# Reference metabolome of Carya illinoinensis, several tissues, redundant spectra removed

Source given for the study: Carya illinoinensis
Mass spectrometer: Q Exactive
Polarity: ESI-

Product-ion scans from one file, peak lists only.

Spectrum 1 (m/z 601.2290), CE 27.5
strong (>30%): 125.0233 137.0234 271.0612 271.0974 289.0716
medium (5-30%): 57.0332 59.0125 96.9588 109.0283 123.0440 145.0286 149.0233 152.0106 165.0182 187.0394 203.0708 245.0814 439.1754

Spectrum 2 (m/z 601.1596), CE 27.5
strong (>30%): 96.9589 601.1551
medium (5-30%): 79.9561
weak (<5%): 109.0281

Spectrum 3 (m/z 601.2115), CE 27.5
strong (>30%): 59.0125 96.9589 125.0233 165.0184 169.0133 180.0420 195.0658 225.0763 227.1282 287.1499 345.1341 449.2029 601.2143
medium (5-30%): 137.0235 211.0238 357.1335 389.1825 553.2072

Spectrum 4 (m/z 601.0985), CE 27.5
strong (>30%): 438.0377 439.0452 601.0978
medium (5-30%): 59.0125 61.9870 171.1017 211.1330 382.0477 395.0560 410.0422 411.0479 421.0358 440.0484
weak (<5%): 71.0125 101.0231 383.0530 393.0388 469.3155

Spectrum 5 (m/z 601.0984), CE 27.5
strong (>30%): 439.0451
medium (5-30%): 395.0551 410.0423 411.0484 421.0343 438.0380 440.0491 601.0981
weak (<5%): 59.0125 61.9871 96.9590 171.1013 211.1333 382.0459 383.0552 393.0405 394.0468 396.0591

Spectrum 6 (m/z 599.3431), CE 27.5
strong (>30%): 71.0125 101.0232 599.3436
medium (5-30%): 59.0125 73.0282 83.0126 85.0282 89.0232 99.0076 113.0233 161.0446 467.3013
weak (<5%): 55.0176 57.0332 95.0126 125.0233 159.0289 468.3047

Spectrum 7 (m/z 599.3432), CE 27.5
strong (>30%): 59.0125 71.0125 85.0282 101.0232 113.0232 131.0339 161.0446 467.3008
medium (5-30%): 55.0176 57.0332 73.0282 83.0125 89.0231 95.0126 99.0075 159.0289 468.3042 599.3433

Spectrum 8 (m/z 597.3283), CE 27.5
strong (>30%): 59.0125
medium (5-30%): 61.9870 183.1019
weak (<5%): 57.0331 71.0125 371.2071

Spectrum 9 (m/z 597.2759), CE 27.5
strong (>30%): 59.0125 597.2762
medium (5-30%): 71.0125 73.0282 85.0282 89.0232 101.0232 165.0760 225.1492 227.1283 309.1192 327.1293 579.2652
weak (<5%): 83.0128 113.0232 119.0340 147.0653 209.1178

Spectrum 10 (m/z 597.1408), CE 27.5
strong (>30%): 61.9870 161.0235 487.1031 534.2424
medium (5-30%): 59.0125 109.0284 123.0440 133.0286 135.0442 151.0391 162.0268 175.0392 307.0606 341.0660 363.0508 393.0609 488.1068 597.1389

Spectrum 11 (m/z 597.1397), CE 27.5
strong (>30%): 61.9870 487.1031
medium (5-30%): 59.0125 93.0333 109.0283 123.0441 151.0391 190.0263 191.0302 205.0503 206.0532 307.0609 323.0562 341.0660 363.0507 393.0613 488.1067 597.1381

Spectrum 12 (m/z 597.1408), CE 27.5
strong (>30%): 61.9870 161.0235 487.1031 534.2424
medium (5-30%): 59.0125 109.0284 123.0440 133.0286 135.0442 151.0391 162.0268 175.0392 307.0606 341.0660 363.0508 393.0609 488.1068 597.1389

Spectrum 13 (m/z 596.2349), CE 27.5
strong (>30%): 61.9870 161.0235 533.2391
medium (5-30%): 133.0285 135.0441 151.0028 162.0269 534.2424
weak (<5%): 59.0125 71.0126 123.0442 152.0058 175.0392 179.0341 190.0260 287.0558 288.0591 487.1048

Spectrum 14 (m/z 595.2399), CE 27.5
strong (>30%): 59.0125 61.9870 207.0290
medium (5-30%): 71.0125 101.0231 123.0441 125.0233 149.0235 151.0026 161.0235 163.0391 179.0341 181.0497 225.0765 241.0704 281.0444 375.2751 595.2481

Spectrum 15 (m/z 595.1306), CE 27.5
strong (>30%): 75.0074 135.0286 135.0440
medium (5-30%): 89.0231 109.0284 149.0599 161.0233 161.0594 179.0342 242.0582 243.0656 271.0975 297.0593 359.0756 477.1033 595.1290
weak (<5%): 59.0126 71.0125

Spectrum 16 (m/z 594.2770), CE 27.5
strong (>30%): 61.9870

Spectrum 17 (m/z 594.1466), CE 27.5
strong (>30%): 61.9870 369.0977
medium (5-30%): 109.0284 200.0474 227.0345 259.0609
weak (<5%): 59.0125 71.0125 175.0389 183.0447 370.1006

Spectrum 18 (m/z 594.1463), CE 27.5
strong (>30%): 61.9870 369.0977
medium (5-30%): 109.0283 200.0472 227.0345 259.0609
weak (<5%): 59.0125 71.0125 160.0157 175.0391 183.0442 295.0595 370.1013

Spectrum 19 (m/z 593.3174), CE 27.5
strong (>30%): 59.0125 401.2541
medium (5-30%): 71.0125 73.0281 83.0126 85.0282 89.0232 101.0232 113.0233 161.0447 402.2574 533.2982
weak (<5%): 61.9870 99.0077 131.0339 181.0507 315.0511 534.3008

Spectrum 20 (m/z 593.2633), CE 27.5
strong (>30%): 79.9561 80.9639 593.2630
medium (5-30%): 59.0125 61.9870 71.0125 94.9796 152.9856 164.9854 225.0070 295.2278 520.3045
weak (<5%): 78.9847 101.0231 125.0234 134.9747 148.9903 195.1387

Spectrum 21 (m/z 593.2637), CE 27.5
strong (>30%): 79.9561 80.9639 593.2633
medium (5-30%): 61.9870 71.0126 94.9796 152.9853 164.9854 225.0069
weak (<5%): 59.0125 78.9846 122.9749 125.0232 134.9750 148.9906 159.0445 206.9965 299.0442

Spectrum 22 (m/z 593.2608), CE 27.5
strong (>30%): 59.0125 61.9870 271.0247 300.0274
medium (5-30%): 71.0125 89.0232 101.0231 190.0263 205.0500 223.0608 243.0297 255.0293 265.0722 295.0825 301.0342 325.0929 401.2543 593.2615

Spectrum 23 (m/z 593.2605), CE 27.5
strong (>30%): 175.0028 190.0264 205.0500 223.0607 593.2596
medium (5-30%): 59.0125 61.9870 71.0125 119.0126 135.0441 149.0234 153.0913 164.0470 191.0310
weak (<5%): 147.0079 161.0233 163.0391 206.0535

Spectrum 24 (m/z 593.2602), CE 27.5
strong (>30%): 175.0028 190.0263 205.0499 593.2593
medium (5-30%): 59.0125 61.9870 71.0125 125.0233 147.0078 149.0235 164.0470 191.0308 206.0534 223.0605
weak (<5%): 119.0127 121.0284 135.0442 161.0230

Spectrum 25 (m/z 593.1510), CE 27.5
strong (>30%): 135.0289
medium (5-30%): 75.0074 89.0231 119.0491 134.0361 163.0387 357.0977 593.1483
weak (<5%): 59.0125 71.0124 72.9918 136.0321 193.0497 241.0865 313.1079 358.0996 475.1242

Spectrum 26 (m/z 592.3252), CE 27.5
strong (>30%): 59.0125 61.9870 293.2120 518.2883
medium (5-30%): 78.9577 195.1382 223.1334 242.0798 275.2013 294.2152 519.2917
weak (<5%): 63.9913 71.0125 88.9868 89.0233 152.9948 168.0422 447.2162

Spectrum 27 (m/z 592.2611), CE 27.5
strong (>30%): 61.9870
weak (<5%): 59.0125 71.0125 101.0229

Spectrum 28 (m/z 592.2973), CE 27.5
strong (>30%): 61.9870

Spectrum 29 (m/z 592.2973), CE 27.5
strong (>30%): 61.9870
weak (<5%): 88.0027 88.9868 89.0231

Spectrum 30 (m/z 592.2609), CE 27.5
strong (>30%): 61.9870
weak (<5%): 175.0391

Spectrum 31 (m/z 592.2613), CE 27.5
strong (>30%): 61.9870
medium (5-30%): 59.0125 71.0125 400.2415
weak (<5%): 85.0282 89.0232 101.0231 113.0231 175.0390 399.2382 532.2838

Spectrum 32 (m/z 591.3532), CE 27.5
strong (>30%): 179.1068 197.1175 293.2121 591.3542
medium (5-30%): 69.0332 151.1121 161.0964 195.1388 223.1327 241.1078 297.1342 315.1443
weak (<5%): 71.0125 71.0489 125.0962 198.1212 223.0974 275.2022

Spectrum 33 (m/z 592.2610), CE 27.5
strong (>30%): 61.9870

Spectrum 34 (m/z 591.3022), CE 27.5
strong (>30%): 59.0125 71.0125 101.0232 131.0339 161.0446 399.2385
medium (5-30%): 73.0281 83.0126 85.0282 89.0232 99.0075 113.0232 400.2421 531.2814
weak (<5%): 61.9870 95.0126 159.0289 532.2828

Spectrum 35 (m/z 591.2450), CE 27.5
strong (>30%): 59.0125 591.2441
medium (5-30%): 61.9870 71.0125 85.0282 89.0231 101.0232 113.0233 161.0963 161.1325 187.1119 189.0914 190.0262 205.0504 205.1225 249.1131 399.2380 531.2821

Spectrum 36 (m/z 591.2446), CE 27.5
strong (>30%): 175.0028 190.0264 205.0500 223.0606 591.2439
medium (5-30%): 59.0125 61.9869 71.0125 119.0126 135.0441 147.0076 149.0235 164.0469 191.0312 206.0543 265.0717
weak (<5%): 153.0912 205.1227

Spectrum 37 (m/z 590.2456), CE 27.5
strong (>30%): 61.9870
weak (<5%): 59.0125 235.1705 236.1737

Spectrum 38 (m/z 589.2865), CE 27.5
strong (>30%): 59.0125 71.0125 89.0231 101.0232 131.0340 149.0446 175.0392 397.2230 529.2653
medium (5-30%): 61.9870 73.0282 85.0283 99.0075 113.0233 119.0339 161.0448 174.0314 191.0554

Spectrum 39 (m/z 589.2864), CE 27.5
strong (>30%): 59.0125 71.0125 89.0232 101.0232 131.0340 149.0446 175.0392 191.0554
medium (5-30%): 73.0282 85.0282 113.0233 119.0340 125.0233 161.0446 174.0315 179.0556 397.2229 529.2663

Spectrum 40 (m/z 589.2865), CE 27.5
strong (>30%): 59.0125 71.0125 89.0231 101.0232 131.0340 149.0445 397.2227
medium (5-30%): 73.0282 83.0126 85.0282 99.0074 113.0233 119.0338 175.0395 179.0551 191.0553 398.2265 529.2659

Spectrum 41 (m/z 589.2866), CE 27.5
strong (>30%): 59.0125 71.0125 89.0232 101.0232 397.2228 529.2653
medium (5-30%): 61.9870 73.0282 85.0282 99.0075 113.0233 131.0340 149.0446 161.0445 175.0393 191.0554 398.2266 530.2659

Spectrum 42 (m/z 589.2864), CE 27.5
strong (>30%): 59.0125 89.0232 235.1700
medium (5-30%): 71.0125 101.0232 125.0234 131.0340 149.0446 191.0555 236.1733 293.0879
weak (<5%): 59.9840 73.0281 85.0282 97.0284 99.0439 113.0234 529.2587

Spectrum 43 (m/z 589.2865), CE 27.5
strong (>30%): 59.0125 71.0125 89.0231 101.0232 131.0339 149.0446 191.0553 397.2227 529.2662
medium (5-30%): 61.9870 73.0282 85.0282 99.0076 113.0233 119.0339 161.0444 175.0393 398.2263

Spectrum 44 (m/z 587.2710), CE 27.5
strong (>30%): 59.0125 71.0125 89.0231 101.0232 131.0339 149.0446 191.0555
medium (5-30%): 73.0282 85.0283 99.0076 113.0233 119.0339
weak (<5%): 58.0047 61.9870 72.9918 125.0232 175.0390 587.2718

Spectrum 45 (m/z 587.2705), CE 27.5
strong (>30%): 59.0125 78.9578 233.1543
medium (5-30%): 61.9870 71.0125 89.0232 101.0233 125.0234 131.0340 149.0447 152.9950 171.1018 197.1179 209.1178 223.1335 234.1574 293.0879 363.1218

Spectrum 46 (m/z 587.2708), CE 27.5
strong (>30%): 233.1542
medium (5-30%): 59.0125 71.0125 89.0232 101.0232 131.0340 149.0447 234.1575 293.0878
weak (<5%): 113.0234 125.0233 191.0554 291.1967 527.2483

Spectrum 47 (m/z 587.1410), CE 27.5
strong (>30%): 169.0134 174.0314 218.0215
medium (5-30%): 59.0125 125.0234 145.0286 175.0388 177.0185 189.0185 217.0138 219.0273 229.0500 271.0610 341.0665 435.1086 587.1402
weak (<5%): 61.9870 109.0284

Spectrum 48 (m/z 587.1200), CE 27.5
strong (>30%): 125.0234 169.0134 177.0185 189.0185 341.0663 435.1082
medium (5-30%): 93.0333 109.0284 123.0442 145.0285 217.0135 219.0293 231.0292 271.0613 323.0560 417.0976 436.1112 587.1201

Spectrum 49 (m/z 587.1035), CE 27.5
strong (>30%): 125.0234 169.0134 587.1027
medium (5-30%): 107.0127 121.0284 123.0077 417.0825
weak (<5%): 59.0124 61.9870 71.0126 135.0442 139.0026 151.0028 168.0059 170.0168 341.0668 418.0865 435.0983

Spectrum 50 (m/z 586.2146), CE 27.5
strong (>30%): 523.2180
medium (5-30%): 59.0125 61.9870 123.0076 125.0233 151.0028 169.0134 272.0277 300.0265 301.0318 302.0353 524.2216
weak (<5%): 71.0126 107.0127 139.0030 271.0226 273.0298 303.0363

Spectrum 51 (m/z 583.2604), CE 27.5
strong (>30%): 59.0125 583.2606
medium (5-30%): 71.0125 73.0282 89.0232 101.0232 113.0233 151.0602 227.1284 295.1035 565.2502
weak (<5%): 83.0126 85.0282 119.0340 133.0498 209.1176 225.1489 313.1133

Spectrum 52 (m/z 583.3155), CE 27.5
strong (>30%): 80.9639 583.3151
medium (5-30%): 71.0127 78.9846 79.9560 94.9796 122.9745 148.9902 152.9853 164.9856 225.0068
weak (<5%): 85.0279 87.0075 101.0231 106.9799 125.0233 134.9743 299.0450

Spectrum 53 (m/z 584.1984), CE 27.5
strong (>30%): 61.9870
weak (<5%): 175.0391

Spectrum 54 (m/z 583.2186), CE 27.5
strong (>30%): 61.9870 174.0314 175.0392
medium (5-30%): 59.0125 176.0426 217.0500 229.0501
weak (<5%): 71.0125 131.0492 173.0235 183.1018 187.0395 200.0474 219.1384 245.1179 263.1286 287.1286 305.1396

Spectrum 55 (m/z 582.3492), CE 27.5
strong (>30%): 61.9870
weak (<5%): 80.9639

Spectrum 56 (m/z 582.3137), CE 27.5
strong (>30%): 61.9870
medium (5-30%): 547.2550
weak (<5%): 59.0125 160.0156 175.0392

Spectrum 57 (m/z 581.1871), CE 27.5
strong (>30%): 150.0313 190.0264 205.0499 367.1029 533.1663
medium (5-30%): 59.0125 135.0289 149.0234 160.0156 164.0470 165.0548 175.0028 175.0392 191.0320 195.0655 223.0608 534.1696 563.1747

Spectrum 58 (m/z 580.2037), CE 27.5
strong (>30%): 61.9870
medium (5-30%): 59.0125 358.1732
weak (<5%): 342.1433 343.1490 356.1579 357.1687

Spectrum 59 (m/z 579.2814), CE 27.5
strong (>30%): 190.0263 205.0499 579.2810
medium (5-30%): 59.0125 61.9870 71.0126 133.0284 147.0080 149.0234 161.0235 164.0471 175.0028 175.0390 223.0609
weak (<5%): 101.0232 145.0286 167.0343 191.0319

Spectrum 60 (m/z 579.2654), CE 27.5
strong (>30%): 59.0125 579.2661
medium (5-30%): 61.9870 71.0125 73.0280 85.0281 89.0232 101.0233 113.0232 119.0339 137.0238 147.0649 151.0387 165.0759 175.0390 207.1382 327.1290 417.1549

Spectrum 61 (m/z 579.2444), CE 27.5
strong (>30%): 176.0107 191.0341 579.2443
medium (5-30%): 59.0125 71.0125 134.0364 148.0156 150.0313 160.0157 175.0391 193.0499
weak (<5%): 61.9870 89.0230 101.0231 149.0234 177.0161 192.0377 209.0449

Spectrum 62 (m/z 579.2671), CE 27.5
strong (>30%): 59.0125 71.0125 89.0231 101.0232 125.0233 153.0911 225.1490 387.2021 519.2443
medium (5-30%): 85.0282 113.0232 131.0340 135.0289 138.0675 161.0445 289.0723 357.1335 520.2466

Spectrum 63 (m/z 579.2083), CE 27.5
strong (>30%): 152.0105 271.0972
medium (5-30%): 124.0154 139.0391 256.0736 272.1006
weak (<5%): 61.9870 165.0183 167.0340

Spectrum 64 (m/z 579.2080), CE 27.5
strong (>30%): 59.0125 71.0125 101.0232 357.1342
medium (5-30%): 81.0332 85.0283 89.0232 99.0440 113.0232 121.0284 135.0288 136.0156 151.0391 221.0812 227.1284 287.1498 339.1226 519.1859

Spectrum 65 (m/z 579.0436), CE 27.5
strong (>30%): 116.9274
medium (5-30%): 59.0125 99.9245 117.9275
weak (<5%): 61.9871 71.0125 89.0230 125.0235

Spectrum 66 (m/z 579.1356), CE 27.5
strong (>30%): 135.0287 135.0440 255.1024
medium (5-30%): 75.0074 87.0075 89.0231 109.0284 119.0491 163.0393 179.0342 227.0706 297.0620 343.0820 461.1091 579.1356
weak (<5%): 71.0125 96.9589 161.0232

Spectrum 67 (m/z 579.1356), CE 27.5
strong (>30%): 135.0288
medium (5-30%): 75.0074 227.0708 255.1024 343.0817 579.1349
weak (<5%): 59.0125 71.0125 89.0231 96.9589 109.0283 115.0025 119.0491 136.0323 163.0395 179.0343 226.0629 461.1067

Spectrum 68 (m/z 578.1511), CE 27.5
strong (>30%): 61.9870
weak (<5%): 59.0125 519.3324

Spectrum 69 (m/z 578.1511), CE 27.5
strong (>30%): 61.9870
weak (<5%): 59.0125 175.0391

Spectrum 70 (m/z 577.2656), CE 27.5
strong (>30%): 59.0125 147.0443
medium (5-30%): 61.9870 285.0402
weak (<5%): 71.0126 78.9577 119.0492 135.0441 145.0289 148.0475 161.0234 175.0394 225.1492 227.0349 251.1657 255.0298 284.0326 577.2667

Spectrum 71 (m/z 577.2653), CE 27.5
strong (>30%): 175.0027 190.0264 205.0499 577.2647
medium (5-30%): 59.0125 71.0125 119.0126 147.0077 149.0235 161.0234 164.0468 223.0606
weak (<5%): 61.9869 133.0286 135.0442 163.0390 191.0303 206.0533

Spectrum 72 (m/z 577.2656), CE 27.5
strong (>30%): 175.0028 190.0264 205.0500 577.2653
medium (5-30%): 71.0125 119.0126 147.0079 149.0234 164.0470 191.0301 206.0533 223.0606
weak (<5%): 59.0124 85.0283 101.0234 121.0286 163.0393 209.0450

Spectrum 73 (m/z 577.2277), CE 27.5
strong (>30%): 125.0233 137.0234 253.1806 271.0611 289.0718
medium (5-30%): 57.0332 59.0125 71.0125 89.0231 101.0231 109.0285 114.9329 145.0285 149.0234 161.0235 203.0706 245.0819 415.1762

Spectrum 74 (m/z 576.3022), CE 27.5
strong (>30%): 61.9870
weak (<5%): 69.4841
